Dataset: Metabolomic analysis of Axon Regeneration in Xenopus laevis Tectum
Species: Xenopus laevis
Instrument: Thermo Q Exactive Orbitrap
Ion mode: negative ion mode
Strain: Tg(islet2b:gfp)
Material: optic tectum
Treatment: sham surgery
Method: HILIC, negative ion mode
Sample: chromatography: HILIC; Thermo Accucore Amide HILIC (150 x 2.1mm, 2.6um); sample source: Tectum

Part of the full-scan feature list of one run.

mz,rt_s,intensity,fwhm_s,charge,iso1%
186.864,89,4.8e3,10,-,-
190.858,89,4.7e3,5,-,-
223.912,89,4.6e3,18,-,-
149.912,89,4.5e3,10,-,-
183.037,89,4.2e3,9,-,-
145.949,89,4.2e3,15,-,-
246.895,89,4.2e3,15,-,-
161.849,89,3.9e3,7,-,-
160.839,89,3.6e3,13,-,-
197.815,89,3.6e3,7,-,-
219.097,89,3.6e3,12,-,-
284.838,89,3.4e3,10,-,-
178.815,89,3.3e3,12,-,-
161.884,89,2.9e3,8,-,-
227.824,89,2.7e3,9,-,-
146.938,89,2.6e3,9,-,-
180.830,89,2.3e3,10,-,-
189.865,89,2.2e3,7,-,-
316.922,89,1.9e3,6,-,-
230.766,89,1.7e3,15,-,-
333.939,89,1.7e3,13,-,-
134.894,89,1.5e3,7,-,-
289.744,89,1.5e3,8,-,-
114.016,90,2.2e4,9,-,-
197.803,90,1.3e4,5,-,-
231.943,90,5.4e3,13,-,-
135.970,90,4.4e3,6,-,-
237.088,90,1.9e3,9,-,-
425.368,90,1.4e3,21,-,-
201.863,90,1.2e3,31,-,-
164.835,91,1.7e4,8,-,-
195.806,91,8.7e3,9,-,-
249.099,91,7.5e3,5,-,-
159.869,91,5.1e3,7,-,-
195.804,91,4.6e3,9,-,-
247.853,91,4.2e3,12,-,-
116.927,91,3.3e3,8,-,-
282.841,91,3.1e3,12,-,-
195.818,91,2.8e3,13,-,-
199.798,91,2.8e3,22,-,-
332.922,91,2.4e3,13,-,-
265.877,91,1.9e3,13,-,-
217.874,91,1.7e3,13,-,-
148.969,91,1.4e3,9,-,-
307.961,91,1.3e3,10,-,-
228.905,91,1.2e3,8,-,-
251.853,91,1.1e3,17,-,-
208.987,92,1.5e3,13,-,-
197.845,92,1.3e3,5,-,-
128.959,94,1.3e4,8,-,-
82.971,94,1.2e4,3,-,-
197.803,94,1.1e4,4,-,-
139.001,94,9.5e3,5,-,-
180.989,94,1.3e3,23,-,-
160.841,95,1.9e4,4,-,-
87.733,95,1.1e3,23,-,-
113.858,96,1.2e3,50,-,-
353.076,98,1.6e3,10,-,-
193.873,99,1.1e3,27,-,-
255.822,101,3.3e4,3,-,-
164.835,101,3.2e4,5,-,-
114.016,101,3.0e4,3,-,-
178.977,101,2.7e4,9,-,-
213.883,101,2.4e4,4,-,-
162.939,101,1.5e4,3,-,-
259.817,101,1.4e4,3,-,-
218.817,101,1.4e4,5,-,-
277.131,101,1.3e4,5,-,-
161.875,101,1.2e4,3,-,-
148.007,101,1.2e4,4,-,-
186.103,101,1.0e4,4,-,-
177.844,101,8.7e3,4,-,-
200.119,101,8.7e3,4,-,-
133.991,101,8.6e3,4,-,-
163.846,101,8.4e3,3,-,-
316.948,101,8.2e3,4,-,-
145.949,101,8.0e3,6,-,-
219.097,101,8.0e3,4,-,-
248.922,101,7.9e3,5,-,-
186.864,101,7.8e3,7,-,-
231.932,101,7.8e3,3,-,-
196.947,101,7.3e3,4,-,-
243.755,101,7.1e3,4,-,-
157.862,101,6.9e3,4,-,-
183.037,101,6.4e3,5,-,-
389.121,101,6.4e3,6,-,-
203.844,101,6.1e3,3,-,-
273.828,101,5.7e3,6,-,-
223.830,101,5.4e3,5,-,-
178.815,101,5.0e3,3,-,-
244.897,101,4.9e3,4,-,-
121.943,101,4.3e3,7,-,-
166.832,101,4.0e3,8,-,-
211.831,101,3.4e3,19,-,-
111.019,101,3.3e3,6,-,-
232.764,101,3.1e3,9,-,-
196.892,101,2.9e3,5,-,-
125.898,101,2.6e3,6,-,-
789.524,101,2.1e3,7,-,-
87.725,101,1.7e3,6,-,-
199.835,101,1.4e3,31,-,-
222.080,101,1.3e3,5,-,-
180.973,102,3.4e4,3,-,-
185.865,102,3.2e4,3,-,-
207.918,102,2.7e4,3,-,-
128.959,102,2.5e4,3,-,-
68.994,102,2.3e4,9,-,-
248.961,102,2.3e4,3,-,-
157.872,102,2.1e4,4,-,-
159.878,102,2.0e4,3,-,-
186.002,102,1.8e4,3,-,-
141.867,102,1.7e4,3,-,-
135.004,102,1.7e4,3,-,-
188.894,102,1.7e4,3,-,-
220.834,102,1.5e4,4,-,-
168.886,102,1.3e4,3,-,-
220.814,102,1.2e4,5,-,-
119.946,102,1.2e4,3,-,-
249.099,102,1.2e4,4,-,-
157.870,102,1.1e4,4,-,-
247.893,102,1.0e4,4,-,-
122.893,102,1.0e4,3,-,-
263.115,102,9.7e3,5,-,-
235.926,102,9.6e3,4,-,-
123.901,102,9.4e3,4,-,-
180.899,102,9.2e3,5,-,-
142.896,102,9.1e3,12,-,-
276.868,102,9.0e3,4,-,-
143.864,102,9.0e3,3,-,-
242.896,102,9.0e3,4,-,-
159.886,102,8.7e3,3,-,-
232.859,102,8.6e3,4,-,-
325.185,102,8.2e3,3,-,-
264.935,102,7.9e3,5,-,-
176.836,102,7.6e3,4,-,-
135.970,102,7.5e3,4,-,-
199.886,102,7.1e3,4,-,-
292.897,102,6.5e3,5,-,-
215.877,102,6.2e3,5,-,-
175.981,102,6.2e3,6,-,-
234.856,102,6.0e3,6,-,-
227.794,102,6.0e3,8,-,-
253.843,102,5.9e3,5,-,-
170.870,102,5.7e3,4,-,-
311.169,102,5.6e3,3,-,-
265.951,102,5.5e3,6,-,-
170.883,102,5.4e3,7,-,-
178.833,102,5.3e3,5,-,-
218.881,102,5.2e3,7,-,-
189.931,102,4.9e3,8,-,-
178.880,102,4.8e3,6,-,-
215.868,102,4.8e3,4,-,-
206.922,102,4.7e3,6,-,-
222.811,102,4.2e3,5,-,-
217.865,102,3.4e3,7,-,-
252.916,102,3.3e3,5,-,-
259.001,102,2.9e3,4,-,-
117.018,102,2.6e3,4,-,-
234.761,102,1.6e3,13,-,-
288.088,102,1.4e3,17,-,-
362.970,102,1.3e3,9,-,-
82.971,104,1.6e4,3,-,-
194.855,106,3.1e3,28,-,-
129.975,107,1.8e4,4,-,-
167.836,107,6.9e3,26,-,-
508.705,107,2.2e3,17,-,-
90.993,107,1.4e3,10,-,-
87.730,109,2.4e3,20,-,-
102.956,110,3.6e3,6,-,-
158.870,110,2.0e3,17,-,-
181.860,110,1.9e3,20,-,-
130.992,110,1.1e3,5,-,-
257.819,111,3.3e4,4,-,-
255.822,111,3.2e4,5,-,-
223.798,111,2.9e4,17,1,18
200.805,111,2.8e4,16,-,-
157.872,111,2.2e4,5,-,-
209.833,111,2.1e4,4,-,-
185.865,111,2.1e4,4,-,-
138.859,111,2.1e4,5,-,-
186.001,111,1.9e4,3,-,-
124.983,111,1.6e4,4,-,-
197.812,111,1.5e4,14,-,-
207.918,111,1.2e4,4,-,-
213.883,111,1.2e4,4,-,-
277.131,111,1.1e4,5,-,-
259.816,111,1.1e4,7,-,-
195.806,111,1.1e4,5,-,-
186.103,111,1.1e4,6,-,-
441.682,111,9.8e3,16,-,-
439.685,111,8.8e3,8,-,-
236.081,111,7.4e3,5,-,-
160.843,111,6.8e3,4,-,-
197.963,111,6.8e3,5,-,-
168.886,111,6.6e3,4,-,-
105.959,111,6.1e3,12,-,-
158.846,111,6.1e3,8,-,-
443.679,111,5.6e3,16,-,-
231.932,111,5.4e3,6,-,-
162.939,111,5.4e3,5,-,-
